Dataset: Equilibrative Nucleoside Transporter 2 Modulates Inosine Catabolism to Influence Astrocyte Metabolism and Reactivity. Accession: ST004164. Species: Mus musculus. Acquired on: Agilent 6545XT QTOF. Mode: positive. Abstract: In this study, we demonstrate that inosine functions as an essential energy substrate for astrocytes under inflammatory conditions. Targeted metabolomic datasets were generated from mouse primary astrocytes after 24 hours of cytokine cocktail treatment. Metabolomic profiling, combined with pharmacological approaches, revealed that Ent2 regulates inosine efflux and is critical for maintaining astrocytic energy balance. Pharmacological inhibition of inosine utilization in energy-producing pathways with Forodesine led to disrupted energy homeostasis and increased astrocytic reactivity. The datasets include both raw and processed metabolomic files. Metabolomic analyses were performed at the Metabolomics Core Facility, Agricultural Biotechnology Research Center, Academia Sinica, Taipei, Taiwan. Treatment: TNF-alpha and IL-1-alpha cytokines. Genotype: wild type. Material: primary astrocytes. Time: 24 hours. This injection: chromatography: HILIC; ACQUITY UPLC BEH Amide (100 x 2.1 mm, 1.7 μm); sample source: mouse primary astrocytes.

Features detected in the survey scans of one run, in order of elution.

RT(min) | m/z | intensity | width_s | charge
2.32 | 180.102 | 5.5e2 | 24 | -
2.32 | 129.102 | 5.3e2 | 24 | -
2.32 | 74.096 | 4.3e2 | 15 | -
2.32 | 150.111 | 3.5e2 | 10 | -
2.33 | 95.025 | 4.1e2 | 8 | -
2.33 | 307.045 | 3.2e2 | 6 | -
2.34 | 204.116 | 1.3e3 | 4 | -
2.34 | 82.914 | 3.2e2 | 12 | -
2.34 | 151.086 | 2.7e2 | 4 | -
2.34 | 219.043 | 1.2e3 | 5 | -
2.34 | 98.006 | 7.9e2 | 4 | -
2.34 | 241.025 | 5.1e2 | 4 | -
2.34 | 162.021 | 4.6e2 | 4 | -
2.34 | 216.080 | 3.2e2 | 5 | -
2.35 | 246.067 | 1.5e3 | 4 | -
2.35 | 240.077 | 1.4e3 | 4 | -
2.35 | 196.006 | 1.4e3 | 5 | -
2.35 | 114.066 | 1.2e3 | 43 | -
2.35 | 100.040 | 1.1e3 | 4 | -
2.35 | 213.033 | 8.3e2 | 5 | -
2.35 | 228.098 | 7.7e2 | 4 | -
2.35 | 233.058 | 6.1e2 | 5 | -
2.35 | 395.089 | 5.6e2 | 9 | -
2.35 | 322.022 | 5.6e2 | 4 | -
2.35 | 173.075 | 5.5e2 | 2 | -
2.35 | 377.185 | 4.7e2 | 3 | -
2.35 | 247.057 | 4.6e2 | 4 | -
2.35 | 173.038 | 4.1e2 | 3 | -
2.35 | 266.074 | 4.0e2 | 8 | -
2.35 | 170.126 | 3.8e2 | 3 | -
2.35 | 188.037 | 3.6e2 | 2 | -
2.35 | 58.995 | 3.5e2 | 2 | -
2.35 | 267.040 | 3.5e2 | 2 | -
2.35 | 215.139 | 3.2e2 | 3 | -
2.35 | 327.179 | 3.0e2 | 7 | -
2.35 | 148.097 | 2.7e2 | 3 | -
2.36 | 170.027 | 1.4e3 | 5 | -
2.36 | 306.049 | 1.2e3 | 4 | -
2.36 | 250.080 | 1.1e3 | 4 | -
2.36 | 168.011 | 8.0e2 | 4 | -
2.36 | 222.084 | 7.1e2 | 4 | -
2.36 | 102.001 | 5.0e2 | 3 | -
2.36 | 239.223 | 4.9e2 | 43 | -
2.36 | 156.139 | 4.5e2 | 18 | -
2.36 | 179.106 | 3.6e2 | 8 | -
2.36 | 102.091 | 3.3e2 | 8 | -
2.36 | 243.181 | 3.0e2 | 4 | -
2.37 | 84.974 | 1.3e3 | 5 | -
2.37 | 101.071 | 5.5e2 | 6 | -
2.37 | 302.039 | 4.1e2 | 3 | -
2.37 | 96.045 | 3.2e2 | 5 | -
2.37 | 137.071 | 2.9e2 | 4 | -
2.38 | 386.084 | 1.3e3 | 9 | 1
2.38 | 324.008 | 3.6e2 | 4 | -
2.38 | 413.265 | 3.4e2 | 19 | -
2.38 | 103.039 | 3.2e2 | 3 | -
2.39 | 223.021 | 1.3e3 | 4 | -
2.39 | 113.060 | 7.3e2 | 43 | -
2.39 | 184.097 | 5.8e2 | 4 | -
2.39 | 159.059 | 5.3e2 | 3 | -
2.39 | 158.050 | 4.0e2 | 3 | -
2.39 | 304.187 | 3.8e2 | 7 | -
2.39 | 118.122 | 7.1e2 | 11 | -
2.39 | 81.913 | 4.4e2 | 11 | -
2.39 | 197.176 | 4.2e2 | 8 | -
2.40 | 202.107 | 9.4e2 | 5 | -
2.40 | 90.055 | 8.8e2 | 4 | -
2.40 | 154.133 | 4.2e2 | 9 | -
2.41 | 231.083 | 3.8e2 | 3 | -
2.42 | 160.900 | 4.3e2 | 5 | -
2.42 | 226.180 | 3.0e2 | 4 | -
2.42 | 59.049 | 2.5e2 | 3 | -
2.43 | 241.002 | 3.9e2 | 9 | -
2.43 | 110.060 | 3.5e2 | 3 | -
2.43 | 169.133 | 3.2e2 | 4 | -
2.44 | 144.927 | 1.3e3 | 8 | -
2.44 | 143.027 | 8.2e2 | 3 | -
2.44 | 156.139 | 5.3e2 | 3 | -
2.44 | 103.955 | 6.0e2 | 7 | -
2.44 | 184.180 | 3.9e2 | 25 | -
2.44 | 170.118 | 3.3e2 | 3 | -
2.45 | 75.986 | 5.9e2 | 10 | -
2.45 | 112.076 | 5.3e2 | 31 | -
2.45 | 269.161 | 4.3e2 | 4 | -
2.46 | 153.138 | 6.6e2 | 44 | -
2.46 | 141.065 | 5.5e2 | 4 | -
2.46 | 157.169 | 5.3e2 | 41 | -
2.46 | 233.059 | 4.8e2 | 4 | -
2.46 | 231.025 | 4.6e2 | 41 | -
2.46 | 124.025 | 4.0e2 | 23 | -
2.47 | 96.080 | 1.4e3 | 43 | -
2.47 | 110.096 | 1.4e3 | 35 | -
2.47 | 314.078 | 7.9e2 | 3 | -
2.47 | 156.029 | 7.2e2 | 4 | -
2.47 | 229.063 | 5.3e2 | 7 | -
2.47 | 154.086 | 4.9e2 | 26 | -
2.47 | 162.013 | 4.8e2 | 3 | -
2.47 | 269.056 | 4.1e2 | 3 | -
2.47 | 248.070 | 4.0e2 | 3 | -
2.48 | 123.081 | 1.4e3 | 44 | -
2.48 | 247.074 | 8.4e2 | 8 | -
2.48 | 169.061 | 7.1e2 | 5 | -
2.48 | 143.081 | 5.2e2 | 4 | -
2.48 | 274.085 | 4.7e2 | 3 | -
2.48 | 193.121 | 4.3e2 | 25 | -
2.48 | 71.086 | 3.2e2 | 5 | -
2.49 | 125.015 | 1.4e3 | 5 | -
2.49 | 155.026 | 1.3e3 | 4 | -
2.49 | 107.049 | 1.2e3 | 5 | -
2.49 | 141.011 | 1.2e3 | 4 | -
2.49 | 116.071 | 5.6e2 | 21 | -
2.49 | 359.124 | 4.7e2 | 37 | -
2.49 | 148.039 | 4.4e2 | 5 | -
2.49 | 179.106 | 4.3e2 | 9 | -
2.49 | 113.115 | 3.9e2 | 13 | -
2.49 | 116.050 | 3.6e2 | 2 | -
2.49 | 116.125 | 3.5e2 | 6 | -
2.49 | 189.086 | 3.5e2 | 2 | -
2.49 | 121.064 | 3.4e2 | 2 | -
2.49 | 346.131 | 3.1e2 | 4 | -
2.49 | 94.041 | 1.5e3 | 4 | -
2.49 | 77.038 | 1.4e3 | 12 | -
2.49 | 337.142 | 8.8e2 | 10 | -
2.49 | 93.034 | 7.5e2 | 4 | -
2.49 | 497.021 | 6.5e2 | 4 | -
2.49 | 131.007 | 6.2e2 | 4 | -
2.49 | 182.004 | 5.9e2 | 4 | -
2.49 | 234.090 | 5.9e2 | 6 | -
2.49 | 171.022 | 5.6e2 | 8 | -
2.49 | 499.019 | 4.4e2 | 3 | -
2.49 | 142.087 | 4.0e2 | 4 | -
2.49 | 126.091 | 3.3e2 | 4 | -
2.49 | 120.057 | 3.1e2 | 2 | -
2.49 | 239.127 | 2.8e2 | 4 | -
2.49 | 375.098 | 2.8e2 | 3 | -
2.50 | 115.076 | 8.6e2 | 16 | -
2.50 | 391.284 | 6.9e2 | 16 | -
2.50 | 275.979 | 5.9e2 | 8 | -
2.50 | 108.044 | 5.2e2 | 21 | -
2.50 | 118.042 | 4.2e2 | 8 | -
2.50 | 228.006 | 4.0e2 | 9 | -
2.50 | 105.072 | 3.2e2 | 3 | -
2.50 | 213.207 | 2.3e2 | 2 | -
2.51 | 156.077 | 6.7e2 | 4 | -
2.51 | 281.988 | 6.2e2 | 8 | -
2.51 | 134.118 | 5.5e2 | 8 | -
2.51 | 172.181 | 5.3e2 | 13 | -
2.51 | 186.075 | 4.6e2 | 5 | -
2.52 | 82.065 | 1.2e3 | 44 | -
2.52 | 99.044 | 7.2e2 | 36 | -
2.52 | 196.144 | 6.4e2 | 16 | -
2.52 | 114.092 | 4.2e2 | 8 | -
2.52 | 296.244 | 4.1e2 | 28 | -
2.52 | 266.103 | 3.2e2 | 3 | -
2.53 | 198.197 | 1.3e3 | 17 | -
2.53 | 417.095 | 6.5e2 | 14 | -
2.53 | 96.056 | 5.8e2 | 3 | -
2.53 | 75.001 | 5.6e2 | 10 | -
2.54 | 128.070 | 8.6e2 | 23 | -
2.54 | 180.077 | 5.7e2 | 2 | -
2.54 | 87.045 | 4.7e2 | 21 | -
2.54 | 140.126 | 4.6e2 | 39 | -
2.54 | 196.168 | 2.9e2 | 2 | -
2.54 | 98.975 | 1.3e3 | 29 | -
2.54 | 159.065 | 9.1e2 | 11 | -
2.54 | 125.071 | 7.9e2 | 35 | -
2.54 | 143.154 | 6.2e2 | 32 | -
2.54 | 96.068 | 5.9e2 | 9 | -
2.54 | 155.070 | 5.2e2 | 11 | -
2.54 | 225.206 | 4.2e2 | 21 | -
2.54 | 210.196 | 4.1e2 | 30 | -
2.54 | 152.108 | 3.5e2 | 7 | -
2.55 | 116.016 | 1.2e3 | 4 | -
2.55 | 136.063 | 8.4e2 | 6 | -
2.55 | 205.993 | 6.8e2 | 2 | -
2.55 | 391.073 | 5.4e2 | 3 | -
2.55 | 100.022 | 4.2e2 | 3 | -
2.55 | 237.036 | 4.2e2 | 2 | -
2.55 | 451.167 | 3.2e2 | 2 | -
2.56 | 374.023 | 1.3e3 | 3 | -
2.56 | 394.121 | 8.1e2 | 3 | -
2.56 | 86.006 | 6.0e2 | 3 | -
2.56 | 132.012 | 5.7e2 | 2 | -
2.56 | 169.133 | 3.6e2 | 3 | -
2.57 | 93.044 | 1.2e3 | 3 | -
2.57 | 266.993 | 4.7e2 | 3 | -
2.57 | 176.092 | 3.9e2 | 20 | -
2.57 | 165.091 | 3.3e2 | 5 | -
2.58 | 219.097 | 5.8e2 | 2 | -
2.58 | 109.039 | 5.7e2 | 7 | -
2.58 | 215.102 | 4.5e2 | 2 | -
2.58 | 212.102 | 4.3e2 | 2 | -
2.58 | 194.102 | 4.0e2 | 12 | -
2.58 | 126.055 | 3.7e2 | 2 | -
2.58 | 137.071 | 2.8e2 | 10 | -
2.58 | 241.079 | 1.2e3 | 3 | -
2.58 | 277.062 | 1.2e3 | 3 | -
2.58 | 155.081 | 8.4e2 | 3 | -
2.58 | 122.096 | 6.8e2 | 16 | -
2.58 | 283.070 | 5.6e2 | 2 | -
